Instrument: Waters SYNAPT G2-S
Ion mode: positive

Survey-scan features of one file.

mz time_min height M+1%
1032.987 18.32 6.8e4 -
1006.970 18.32 5.6e4 73
1059.003 18.32 4.6e4 -
891.806 18.32 4.2e4 -
1053.916 18.32 2.8e4 -
1037.942 18.32 2.7e4 -
1011.926 18.32 2.6e4 69
1027.897 18.32 2.4e4 -
1073.018 18.40 5.2e4 -
773.737 18.40 4.5e4 51
1067.930 18.40 2.7e4 -
1047.003 18.45 6.3e4 -
1020.983 18.45 4.6e4 71
1051.956 18.45 2.6e4 -
1025.941 18.45 2.3e4 68
775.750 18.45 2.1e4 -
1041.914 18.45 2.0e4 -
801.766 18.45 1.7e4 -
919.834 18.50 3.9e4 -
1061.017 18.50 3.8e4 -
1034.999 18.50 2.9e4 -
1075.034 18.61 3.8e4 -
1049.015 18.61 2.8e4 -
1063.033 18.71 2.2e4 -
338.341 18.94 4.7e5 20
163.075 18.94 9.6e4 -
116.968 18.94 3.9e4 -
679.510 18.94 3.0e4 42
311.164 18.94 2.3e4 -
701.493 18.99 4.1e4 46
105.033 19.04 9.2e4 -
321.315 19.04 2.8e4 27
230.247 19.04 2.3e4 -
281.051 19.09 2.1e4 27
134.979 19.09 2.0e4 -
195.036 19.14 2.9e5 5
149.060 19.14 2.1e5 -
237.083 19.14 6.5e4 10
355.070 19.14 4.8e4 31
228.106 19.14 3.0e4 -
217.018 19.14 1.8e4 -
576.409 19.14 1.7e4 -
476.306 19.19 1.8e4 -
413.266 19.24 1.1e5 24
332.332 19.24 8.6e4 22
441.298 19.24 7.0e4 28
360.362 19.24 4.2e4 27
841.667 19.29 2.9e4 -
815.651 19.29 2.5e4 -
429.240 19.37 4.9e4 29
457.272 19.37 3.3e4 27
